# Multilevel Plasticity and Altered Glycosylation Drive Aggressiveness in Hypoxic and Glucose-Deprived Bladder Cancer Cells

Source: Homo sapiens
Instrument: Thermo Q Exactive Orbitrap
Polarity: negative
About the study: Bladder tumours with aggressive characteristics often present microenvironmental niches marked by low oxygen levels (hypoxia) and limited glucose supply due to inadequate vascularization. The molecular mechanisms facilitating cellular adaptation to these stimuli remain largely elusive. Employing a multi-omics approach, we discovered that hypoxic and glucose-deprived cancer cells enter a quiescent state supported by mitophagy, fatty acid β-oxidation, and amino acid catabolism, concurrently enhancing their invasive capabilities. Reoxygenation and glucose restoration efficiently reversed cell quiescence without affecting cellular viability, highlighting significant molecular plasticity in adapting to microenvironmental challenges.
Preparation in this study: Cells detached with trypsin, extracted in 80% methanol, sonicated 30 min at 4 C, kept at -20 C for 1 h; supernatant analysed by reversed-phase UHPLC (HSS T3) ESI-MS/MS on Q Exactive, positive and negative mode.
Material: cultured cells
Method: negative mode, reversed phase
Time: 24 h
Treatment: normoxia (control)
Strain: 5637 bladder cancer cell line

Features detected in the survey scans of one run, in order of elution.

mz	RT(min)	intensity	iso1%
177.9661	3.58	7.9e4	-
250.9769	3.58	7.9e4	-
348.9751	3.60	4.7e5	-
270.9636	3.60	3.8e5	-
218.9651	3.60	2.9e5	-
173.1181	3.60	2.7e5	-
298.9587	3.60	2.6e5	-
227.9740	3.60	2.5e5	-
317.8812	3.60	1.0e5	-
210.9838	3.60	1.0e5	-
356.8932	3.60	8.4e4	-
192.9495	3.60	7.7e4	-
218.9316	3.60	6.9e4	-
318.8921	3.62	2.1e5	-
282.9144	3.62	1.5e5	-
252.8302	3.62	1.2e5	-
163.0396	3.62	1.2e5	-
328.9197	3.62	1.2e5	-
289.9385	3.62	1.0e5	-
179.0348	3.62	9.3e4	-
360.8413	3.62	8.0e4	-
372.9893	3.62	7.1e4	-
318.9082	3.62	5.9e4	-
308.8868	3.62	5.9e4	-
336.8941	3.62	5.7e4	-
312.9138	3.65	1.2e5	-
324.8800	3.65	8.7e4	-
212.9582	3.65	7.9e4	-
193.0505	3.67	2.8e5	-
253.0759	3.67	1.4e5	-
352.8712	3.67	1.1e5	-
316.8704	3.67	7.6e4	-
169.9071	3.67	7.2e4	-
252.9465	3.69	6.3e5	-
231.9320	3.69	3.2e5	-
195.9390	3.69	6.1e4	-
259.0283	3.71	2.7e5	-
244.9860	3.71	2.1e5	-
176.9603	3.71	1.8e5	-
180.9888	3.71	1.2e5	-
341.8481	3.71	1.1e5	-
368.8444	3.71	1.1e5	-
189.1131	3.71	8.5e4	-
228.0646	3.71	6.6e4	-
75.0076	3.71	6.5e4	-
301.0616	3.73	9.4e4	-
121.9059	3.73	8.0e4	-
185.0818	3.75	2.7e5	-
317.0338	3.75	1.4e5	-
306.7736	3.75	9.2e4	-
101.9239	3.75	6.4e4	-
300.8910	3.78	4.0e5	-
380.8669	3.78	3.0e5	-
225.9092	3.78	1.3e5	-
214.8907	3.78	1.1e5	-
326.8435	3.78	9.0e4	-
175.8734	3.78	8.8e4	-
248.9133	3.78	7.5e4	-
179.0416	3.78	5.7e4	-
196.9842	3.80	1.3e5	-
278.9031	3.82	3.6e5	-
143.9009	3.82	2.6e5	-
178.9694	3.82	1.2e5	-
296.9485	3.82	8.3e4	-
171.0197	3.82	7.2e4	-
308.8863	3.82	6.4e4	-
190.9192	3.82	6.1e4	-
187.1338	3.84	3.4e5	-
306.8696	3.84	2.4e5	-
238.9161	3.84	2.4e5	-
252.9948	3.84	2.0e5	-
269.9369	3.84	1.5e5	-
169.8736	3.84	7.3e4	-
260.9327	3.84	6.7e4	-
270.9130	3.84	5.8e4	-
298.8360	3.86	4.8e5	-
405.8654	3.86	1.1e5	-
329.8456	3.86	8.4e4	-
183.1025	3.86	7.6e4	-
526.1672	3.88	5.4e5	25
340.8368	3.88	4.6e5	-
259.1195	3.88	2.9e5	-
105.9350	3.88	2.6e5	-
284.9188	3.88	1.7e5	-
467.8358	3.88	1.3e5	-
168.9312	3.88	1.1e5	-
144.1105	3.88	9.3e4	-
195.1027	3.88	9.0e4	-
194.9897	3.88	8.4e4	-
169.9071	3.88	7.8e4	-
217.8659	3.88	6.4e4	-
314.8186	3.91	2.1e5	-
151.1123	3.91	1.4e5	-
178.9201	3.91	7.4e4	-
392.8491	3.91	6.3e4	-
316.8704	3.91	6.3e4	-
310.9317	3.91	6.0e4	-
173.1180	3.93	2.9e5	-
308.7705	3.93	9.2e4	-
308.9079	3.93	7.0e4	-
257.9549	3.93	6.4e4	-
185.1181	3.95	4.4e5	-
408.7899	3.95	1.1e5	-
137.0349	3.95	1.1e5	-
134.9138	3.95	8.4e4	-
375.8168	3.95	6.1e4	-
276.9147	3.97	4.8e5	-
191.9323	3.97	3.1e5	-
236.0967	3.97	3.0e5	-
456.7569	3.97	7.4e4	-
290.8044	3.97	7.1e4	-
240.8302	3.97	6.5e4	-
258.9527	3.97	6.2e4	-
144.9427	3.99	4.9e5	-
336.8597	3.99	4.1e5	-
339.8399	3.99	1.3e5	-
196.9264	3.99	1.2e5	-
313.8217	3.99	7.2e4	-
100.9525	4.02	1.0e5	-
294.8801	4.02	9.0e4	-
169.8872	4.02	6.9e4	-
264.9640	4.02	6.9e4	-
199.8991	4.02	6.1e4	-
312.8555	4.04	2.5e5	-
365.1187	4.04	1.9e5	-
193.9108	4.04	8.8e4	-
283.8761	4.04	8.1e4	-
308.9352	4.04	8.0e4	-
341.8372	4.04	7.9e4	-
328.8368	4.04	7.1e4	-
412.8390	4.04	6.9e4	-
302.9798	4.04	6.9e4	-
289.1026	4.06	6.3e5	-
479.0232	4.06	3.4e5	-
463.0512	4.06	2.1e5	-
326.8311	4.06	1.8e5	-
272.8837	4.06	1.4e5	-
178.9711	4.06	8.4e4	-
222.8636	4.06	7.7e4	-
270.9130	4.06	6.7e4	-
297.9318	4.08	8.5e4	-
207.9761	4.08	6.8e4	-
214.8718	4.08	6.7e4	-
342.8451	4.10	3.7e5	-
214.8911	4.10	1.1e5	-
308.8862	4.10	9.3e4	-
321.8736	4.10	8.9e4	-
538.7486	4.10	8.6e4	-
424.7848	4.10	7.5e4	-
353.8709	4.10	5.8e4	-
287.7994	4.12	2.4e5	-
396.8390	4.12	1.5e5	-
264.8744	4.12	1.0e5	-
226.9813	4.12	7.1e4	-
159.9788	4.15	3.6e5	-
267.8987	4.15	2.3e5	-
352.8521	4.15	1.5e5	-
318.7992	4.15	1.2e5	-
454.8222	4.15	1.0e5	-
171.8708	4.15	7.5e4	-
246.8485	4.15	6.4e4	-
307.8679	4.17	5.9e5	-
222.9136	4.17	5.5e5	-
272.1877	4.17	1.6e5	-
325.8344	4.17	1.5e5	-
216.8854	4.17	9.3e4	-
195.8882	4.17	6.7e4	-
265.8517	4.17	6.6e4	-
315.8262	4.19	4.1e5	-
195.0696	4.19	3.4e5	-
184.8764	4.19	2.0e5	-
300.8328	4.19	1.9e5	-
232.9250	4.19	1.8e5	-
197.1183	4.19	1.4e5	-
115.0756	4.19	1.0e5	-
518.8336	4.19	8.8e4	-
375.8168	4.19	7.6e4	-
159.9816	4.19	6.9e4	-
332.7956	4.19	6.5e4	-
482.8114	4.19	5.9e4	-
169.0866	4.21	1.4e5	-
101.9239	4.21	7.0e4	-
165.0405	4.21	6.5e4	-
75.0076	4.21	6.1e4	-
188.0927	4.23	1.6e5	-
534.8060	4.23	8.8e4	-
309.8683	4.23	8.3e4	-
372.9896	4.23	7.5e4	-
176.9690	4.23	7.1e4	-
187.8690	4.23	6.8e4	-
167.1074	4.26	1.8e5	-
239.1294	4.26	1.1e5	-
464.8235	4.26	1.1e5	-
225.1135	4.26	8.2e4	-
171.0197	4.26	7.3e4	-
455.7931	4.26	5.8e4	-
298.1305	4.28	1.3e5	-
239.0925	4.28	1.3e5	-
171.0660	4.28	7.8e4	-
262.8594	4.30	2.6e5	-
308.8994	4.30	1.7e5	-
214.8895	4.30	1.0e5	-
685.2035	4.30	1.0e5	-
208.0981	4.30	8.2e4	-
289.7964	4.32	1.7e5	-
369.8428	4.32	1.1e5	-
341.8373	4.32	7.0e4	-
372.2403	4.34	3.1e5	-
278.1537	4.36	2.8e5	-
181.8998	4.36	1.2e5	-
134.0465	4.36	8.2e4	-
275.8804	4.36	6.0e4	-
372.1354	4.39	4.7e5	-
310.1646	4.39	3.5e5	-
388.1075	4.39	3.1e5	-
293.9051	4.39	2.1e5	-
326.1297	4.39	1.8e5	-
472.0602	4.39	1.6e5	-
348.1620	4.39	1.6e5	-
332.0733	4.39	1.4e5	-
376.1571	4.39	1.3e5	-
241.1451	4.39	1.0e5	-
193.9108	4.39	8.1e4	-
238.8588	4.39	7.5e4	-
407.7924	4.39	6.6e4	-
218.8815	4.39	6.6e4	-
456.2384	4.41	3.6e5	-
193.0504	4.41	9.9e4	-
178.9856	4.41	9.5e4	-
256.8389	4.41	7.4e4	-
389.8927	4.41	6.8e4	-
257.8200	4.41	6.7e4	-
187.8687	4.41	6.1e4	-
317.0338	4.43	3.2e5	-
301.0616	4.43	2.2e5	-
242.9005	4.43	1.6e5	-
323.8596	4.43	1.1e5	-
201.1497	4.43	9.0e4	-
186.8735	4.43	6.6e4	-
250.8589	4.45	2.2e5	-
288.8074	4.45	1.1e5	-
169.9684	4.45	6.3e4	-
173.1180	4.47	6.3e5	-
357.0629	4.47	2.0e5	-
190.9354	4.47	1.1e5	-
148.9424	4.47	8.8e4	-
199.8943	4.47	6.9e4	-
212.9162	4.49	1.6e5	-
314.8294	4.49	1.4e5	-
329.2345	4.49	1.0e5	-
338.8418	4.49	7.6e4	-
326.9045	4.49	7.4e4	-
165.0405	4.49	7.0e4	-
159.0658	4.49	6.7e4	-
277.9158	4.52	8.6e4	-
396.7899	4.54	1.4e5	-
438.8233	4.54	1.1e5	-
305.9105	4.54	8.9e4	-
296.8312	4.54	8.8e4	-
75.0076	4.54	7.3e4	-
242.8763	4.54	7.1e4	-
335.8630	4.56	3.7e5	-
147.9384	4.56	2.0e5	-
307.9378	4.56	7.9e4	-
240.8302	4.56	6.8e4	-
491.1213	4.58	4.7e5	25
450.8459	4.58	3.5e5	-
456.7893	4.58	1.5e5	-
317.8232	4.58	1.4e5	-
230.9866	4.58	9.1e4	-
178.9855	4.58	9.1e4	-
235.9266	4.58	8.4e4	-
103.0391	4.58	7.3e4	-
343.8215	4.60	1.4e5	-
299.8255	4.60	8.3e4	-
192.9325	4.63	1.5e5	-
79.9562	4.63	1.2e5	-
199.1339	4.63	1.0e5	-
238.8588	4.63	8.0e4	-
159.9816	4.63	7.4e4	-
316.8259	4.63	6.8e4	-
188.9330	4.65	5.5e5	-
178.9694	4.65	7.8e4	-
171.0660	4.65	7.5e4	-
197.1183	4.65	7.2e4	-
182.9051	4.65	6.5e4	-
252.9040	4.67	1.1e5	-
299.8359	4.67	8.3e4	-
229.9644	4.67	8.2e4	-
178.9201	4.67	8.0e4	-
187.8691	4.67	7.6e4	-
187.8539	4.67	7.0e4	-
169.8871	4.67	6.9e4	-
328.8367	4.67	6.6e4	-
137.0349	4.67	5.9e4	-
386.8425	4.69	5.4e5	-
258.9167	4.69	4.2e5	-
203.9368	4.69	2.0e5	-
154.8976	4.69	1.2e5	-
118.9654	4.69	1.1e5	-
360.8414	4.69	1.0e5	-
341.8373	4.69	7.3e4	-
265.8519	4.69	6.5e4	-
124.9828	4.69	6.2e4	-
290.8045	4.69	6.0e4	-
237.0772	4.71	1.3e5	-
387.8599	4.71	1.1e5	-
177.9662	4.71	1.0e5	-
180.9888	4.71	8.3e4	-
311.8596	4.71	7.3e4	-
249.8699	4.71	6.2e4	-
538.7830	4.71	5.5e4	-
316.8021	4.74	1.9e5	-
192.9496	4.74	8.6e4	-
392.8493	4.74	7.5e4	-
316.8153	4.74	7.0e4	-
308.9353	4.74	6.3e4	-
213.8757	4.74	5.8e4	-
388.8752	4.76	2.6e5	-
354.8922	4.76	2.0e5	-
353.2345	4.76	1.2e5	-
214.8905	4.78	1.2e5	-
178.9710	4.78	7.2e4	-
371.8704	4.78	6.8e4	-
275.8804	4.78	6.2e4	-
176.9612	4.80	2.0e5	-
132.9911	4.80	6.7e4	-
317.8809	4.80	6.2e4	-
175.0179	4.80	5.9e4	-
296.8836	4.80	5.7e4	-
257.9554	4.80	5.7e4	-
359.9949	4.82	1.4e5	-
403.8326	4.82	1.2e5	-
384.8480	4.82	9.8e4	-
389.8923	4.82	6.8e4	-
75.0076	4.82	5.8e4	-
229.1449	4.84	6.0e5	-
466.8180	4.84	4.5e5	-
178.9488	4.84	3.7e5	-
232.8795	4.84	2.3e5	-
483.8084	4.84	1.4e5	-
449.8487	4.84	9.5e4	-
165.9394	4.84	8.3e4	-
222.8636	4.84	6.4e4	-
156.9388	4.84	6.1e4	-
370.8700	4.87	5.8e5	-
434.8689	4.87	2.1e5	-
321.8900	4.87	1.9e5	-
241.1450	4.87	1.2e5	-
322.8920	4.87	1.0e5	-
395.1751	4.87	9.3e4	-
400.2719	4.89	2.1e5	-
338.8903	4.89	1.8e5	-
243.9042	4.89	1.2e5	-
161.8842	4.89	1.1e5	-
381.0553	4.89	8.5e4	-
455.7927	4.89	6.6e4	-
335.8820	4.89	6.0e4	-
522.7739	4.89	5.8e4	-
109.0510	4.89	5.7e4	-
230.8824	4.91	5.9e5	-
342.8246	4.91	1.5e5	-
305.9185	4.91	9.6e4	-
172.1420	4.91	7.5e4	-
341.8371	4.91	7.5e4	-
256.1925	4.93	2.9e5	-
101.9509	4.93	2.5e5	-
257.9198	4.93	1.4e5	-
357.8272	4.93	1.4e5	-
362.8755	4.93	7.2e4	-
272.9598	4.93	7.1e4	-
169.8871	4.93	6.4e4	-
239.1294	4.93	6.1e4	-
163.9508	4.93	6.0e4	-
297.8389	4.95	1.8e5	-
119.9143	4.95	1.6e5	-
148.9424	4.95	7.3e4	-
149.9124	4.95	7.2e4	-
171.0197	4.95	6.9e4	-
192.9100	4.95	6.7e4	-
486.7896	4.95	6.4e4	-
129.0913	4.97	8.5e4	-
326.9046	4.97	7.3e4	-
309.8681	4.97	6.6e4	-
344.8636	4.97	5.9e4	-
184.9436	4.97	5.4e4	-
224.9794	5.00	1.2e5	-
334.8654	5.00	1.1e5	-
163.8390	5.00	6.8e4	-
127.1121	5.02	1.3e5	-
199.8942	5.02	6.2e4	-
306.7735	5.04	9.7e4	-
418.8960	5.04	9.1e4	-
329.8456	5.04	8.3e4	-
375.8168	5.04	7.9e4	-
353.8713	5.04	6.7e4	-
176.9982	5.04	6.6e4	-
275.8804	5.04	6.6e4	-
178.8399	5.04	6.4e4	-
134.0465	5.04	6.3e4	-
